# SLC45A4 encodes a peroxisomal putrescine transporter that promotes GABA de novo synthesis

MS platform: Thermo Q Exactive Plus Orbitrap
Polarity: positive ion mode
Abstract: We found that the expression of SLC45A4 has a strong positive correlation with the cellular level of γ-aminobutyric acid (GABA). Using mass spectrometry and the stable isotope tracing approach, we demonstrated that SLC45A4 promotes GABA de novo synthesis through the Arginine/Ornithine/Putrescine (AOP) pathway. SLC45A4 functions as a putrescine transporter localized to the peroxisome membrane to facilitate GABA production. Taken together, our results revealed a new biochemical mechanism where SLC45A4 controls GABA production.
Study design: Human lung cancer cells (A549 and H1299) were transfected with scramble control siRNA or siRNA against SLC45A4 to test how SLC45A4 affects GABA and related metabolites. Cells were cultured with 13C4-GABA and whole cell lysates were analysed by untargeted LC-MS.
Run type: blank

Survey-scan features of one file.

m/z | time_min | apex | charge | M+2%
157.133 | 0.60 | 2.5e4 | - | -
116.986 | 0.60 | 2.4e4 | - | -
312.362 | 0.61 | 2.3e4 | - | -
274.170 | 0.62 | 3.1e4 | - | -
186.185 | 0.62 | 2.5e4 | - | -
122.964 | 0.62 | 2.4e4 | - | -
135.080 | 0.62 | 2.3e4 | - | -
438.943 | 0.62 | 2.3e4 | - | -
213.109 | 0.63 | 3.4e4 | - | -
185.045 | 0.63 | 3.3e4 | - | -
292.284 | 0.63 | 3.1e4 | - | -
137.025 | 0.63 | 2.0e4 | - | -
180.138 | 0.63 | 3.4e4 | - | -
266.174 | 0.63 | 3.1e4 | - | -
175.985 | 0.63 | 2.6e4 | - | -
226.072 | 0.63 | 2.6e4 | - | -
382.968 | 0.63 | 2.5e4 | - | -
82.053 | 0.63 | 2.5e4 | - | -
270.977 | 0.63 | 2.2e4 | - | -
381.109 | 0.64 | 2.7e4 | - | -
316.320 | 0.64 | 2.7e4 | - | -
90.977 | 0.64 | 2.3e4 | - | -
274.273 | 0.65 | 2.8e4 | - | -
225.109 | 0.65 | 3.1e4 | - | -
216.027 | 0.65 | 2.8e4 | - | -
505.947 | 0.65 | 2.6e4 | - | -
123.941 | 0.65 | 2.4e4 | - | -
240.144 | 0.65 | 2.2e4 | - | -
201.073 | 0.66 | 2.5e4 | - | -
204.945 | 0.66 | 2.4e4 | - | -
296.170 | 0.66 | 2.4e4 | - | -
139.050 | 0.66 | 3.1e4 | - | -
267.195 | 0.66 | 2.8e4 | - | -
224.000 | 0.66 | 2.7e4 | - | -
205.998 | 0.67 | 2.8e4 | - | -
146.081 | 0.67 | 2.4e4 | - | -
80.050 | 0.67 | 2.4e4 | - | -
101.079 | 0.67 | 2.3e4 | - | -
167.964 | 0.68 | 2.8e4 | - | -
172.112 | 0.68 | 3.1e4 | - | -
274.935 | 0.68 | 2.4e4 | - | -
358.200 | 0.68 | 2.4e4 | - | -
229.235 | 0.69 | 2.9e4 | - | -
274.170 | 0.69 | 2.7e4 | - | -
245.042 | 0.69 | 2.6e4 | - | -
161.096 | 0.69 | 2.4e4 | - | -
202.143 | 0.69 | 2.1e4 | - | -
274.273 | 0.70 | 3.1e4 | - | -
296.206 | 0.70 | 2.9e4 | - | -
218.107 | 0.70 | 2.5e4 | - | -
188.128 | 0.71 | 2.9e4 | - | -
228.159 | 0.71 | 2.6e4 | - | -
218.153 | 0.71 | 2.6e4 | - | -
215.977 | 0.71 | 2.3e4 | - | -
232.936 | 0.71 | 2.2e4 | - | -
155.106 | 0.71 | 2.2e4 | - | -
207.992 | 0.71 | 3.1e4 | - | -
188.999 | 0.71 | 2.1e4 | - | -
247.968 | 0.72 | 2.7e4 | - | -
466.979 | 0.72 | 2.5e4 | - | -
98.060 | 0.72 | 2.3e4 | - | -
438.942 | 0.72 | 2.6e4 | - | -
164.115 | 0.72 | 2.3e4 | - | -
107.120 | 0.73 | 3.1e4 | - | -
158.117 | 0.73 | 2.5e4 | - | -
532.160 | 0.73 | 2.5e4 | - | -
134.081 | 0.74 | 3.0e4 | - | -
300.113 | 0.74 | 2.7e4 | - | -
249.205 | 0.74 | 2.4e4 | - | -
267.195 | 0.74 | 2.4e4 | - | -
160.181 | 0.74 | 2.2e4 | - | -
344.227 | 0.75 | 2.8e4 | - | -
584.975 | 0.75 | 2.8e4 | - | -
286.996 | 0.75 | 2.5e4 | - | -
329.243 | 0.75 | 2.4e4 | - | -
231.099 | 0.75 | 2.3e4 | - | -
342.238 | 0.75 | 2.1e4 | - | -
84.912 | 0.75 | 2.1e4 | - | -
185.080 | 0.75 | 2.5e4 | - | -
82.053 | 0.75 | 2.4e4 | - | -
444.984 | 0.76 | 2.8e4 | - | -
111.055 | 0.77 | 2.3e4 | - | -
114.066 | 0.77 | 2.2e4 | - | -
181.169 | 0.77 | 2.2e4 | - | -
103.087 | 0.77 | 2.1e4 | - | -
387.951 | 0.77 | 2.7e4 | - | -
309.282 | 0.77 | 2.5e4 | - | -
83.050 | 0.77 | 2.4e4 | - | -
405.994 | 0.78 | 3.1e4 | - | -
445.383 | 0.78 | 2.7e4 | - | -
232.937 | 0.79 | 2.4e4 | - | -
179.128 | 0.80 | 2.7e4 | - | -
167.964 | 0.80 | 2.5e4 | - | -
95.061 | 0.80 | 3.2e4 | - | -
122.964 | 0.81 | 2.6e4 | - | -
266.196 | 0.81 | 2.2e4 | - | -
243.083 | 0.81 | 2.7e4 | - | -
207.078 | 0.81 | 2.5e4 | - | -
229.235 | 0.81 | 2.4e4 | - | -
274.273 | 0.82 | 2.4e4 | - | -
289.292 | 0.82 | 2.3e4 | - | -
201.073 | 0.83 | 2.7e4 | - | -
196.118 | 0.83 | 2.5e4 | - | -
184.133 | 0.83 | 2.5e4 | - | -
209.153 | 0.83 | 3.2e4 | - | -
90.055 | 0.83 | 2.9e4 | - | -
116.986 | 0.83 | 2.4e4 | - | -
107.120 | 0.84 | 3.1e4 | - | -
257.135 | 0.84 | 3.0e4 | - | -
353.078 | 0.84 | 2.4e4 | - | -
438.942 | 0.84 | 2.1e4 | - | -
152.100 | 0.84 | 2.7e4 | - | -
245.042 | 0.84 | 2.5e4 | - | -
186.112 | 0.85 | 2.7e4 | - | -
101.079 | 0.86 | 2.9e4 | - | -
340.996 | 0.86 | 2.7e4 | - | -
267.195 | 0.87 | 2.9e4 | - | -
319.895 | 0.87 | 2.4e4 | - | -
142.122 | 0.87 | 2.4e4 | - | -
92.071 | 0.88 | 2.2e4 | - | -
363.954 | 0.89 | 2.5e4 | - | -
130.123 | 0.89 | 2.3e4 | - | -
80.050 | 0.89 | 3.3e4 | - | -
172.112 | 0.89 | 2.7e4 | - | -
316.920 | 0.89 | 2.4e4 | - | -
267.171 | 0.90 | 3.3e4 | - | -
274.910 | 0.90 | 2.9e4 | - | -
526.934 | 0.90 | 2.8e4 | - | -
133.086 | 0.90 | 2.5e4 | - | -
98.060 | 0.91 | 2.7e4 | - | -
146.081 | 0.91 | 2.4e4 | - | -
181.169 | 0.91 | 2.1e4 | - | -
444.931 | 0.92 | 2.8e4 | - | -
186.024 | 0.92 | 2.1e4 | - | -
172.097 | 0.92 | 3.2e4 | - | -
226.047 | 0.92 | 2.6e4 | - | -
286.996 | 0.92 | 2.6e4 | - | -
214.987 | 0.92 | 2.6e4 | - | -
155.118 | 0.92 | 2.5e4 | - | -
215.977 | 0.92 | 2.0e4 | - | -
141.066 | 0.93 | 2.7e4 | - | -
164.115 | 0.93 | 2.2e4 | - | -
185.080 | 0.93 | 3.0e4 | - | -
204.945 | 0.93 | 2.9e4 | - | -
339.970 | 0.94 | 3.2e4 | - | -
320.895 | 0.94 | 2.6e4 | - | -
316.320 | 0.94 | 2.3e4 | - | -
363.954 | 0.95 | 2.9e4 | - | -
132.065 | 0.95 | 2.8e4 | - | -
364.952 | 0.95 | 2.3e4 | - | -
231.099 | 0.95 | 2.3e4 | - | -
84.912 | 0.95 | 2.8e4 | - | -
172.169 | 0.96 | 2.8e4 | - | -
111.055 | 0.96 | 2.4e4 | - | -
289.292 | 0.96 | 2.7e4 | - | -
274.170 | 0.96 | 2.3e4 | - | -
94.045 | 0.97 | 2.7e4 | - | -
180.138 | 0.98 | 3.1e4 | - | -
196.118 | 0.98 | 2.9e4 | - | -
197.960 | 0.98 | 2.6e4 | - | -
274.273 | 0.98 | 2.5e4 | - | -
244.263 | 0.98 | 2.5e4 | - | -
232.936 | 0.98 | 2.4e4 | - | -
300.113 | 0.98 | 2.6e4 | - | -
195.044 | 0.98 | 2.5e4 | - | -
316.920 | 0.98 | 2.3e4 | - | -
232.657 | 0.99 | 2.6e4 | - | -
215.157 | 0.99 | 2.6e4 | - | -
438.942 | 0.99 | 2.4e4 | - | -
256.263 | 1.00 | 2.2e4 | - | -
218.107 | 1.00 | 2.2e4 | - | -
142.122 | 1.00 | 2.4e4 | - | -
186.112 | 1.01 | 2.2e4 | - | -
298.994 | 1.01 | 2.2e4 | - | -
466.979 | 1.01 | 3.0e4 | - | -
387.951 | 1.01 | 3.0e4 | - | -
247.968 | 1.02 | 2.8e4 | - | -
101.079 | 1.02 | 2.7e4 | - | -
389.214 | 1.02 | 2.5e4 | - | -
297.913 | 1.02 | 2.2e4 | - | -
296.170 | 1.02 | 2.2e4 | - | -
210.148 | 1.02 | 2.1e4 | - | -
155.106 | 1.02 | 2.1e4 | - | -
315.177 | 1.03 | 3.3e4 | - | -
274.170 | 1.03 | 3.0e4 | - | -
296.206 | 1.03 | 2.9e4 | - | -
225.109 | 1.03 | 2.7e4 | - | -
312.362 | 1.03 | 2.4e4 | - | -
279.093 | 1.03 | 2.2e4 | - | -
130.123 | 1.03 | 2.1e4 | - | -
207.992 | 1.03 | 3.3e4 | - | -
292.284 | 1.03 | 3.0e4 | - | -
115.075 | 1.03 | 2.7e4 | - | -
239.665 | 1.03 | 2.7e4 | - | -
152.100 | 1.03 | 2.6e4 | - | -
322.258 | 1.03 | 2.1e4 | - | -
286.948 | 1.04 | 4.1e4 | - | -
264.976 | 1.04 | 3.0e4 | - | -
182.009 | 1.04 | 2.8e4 | - | -
116.986 | 1.04 | 2.7e4 | - | -
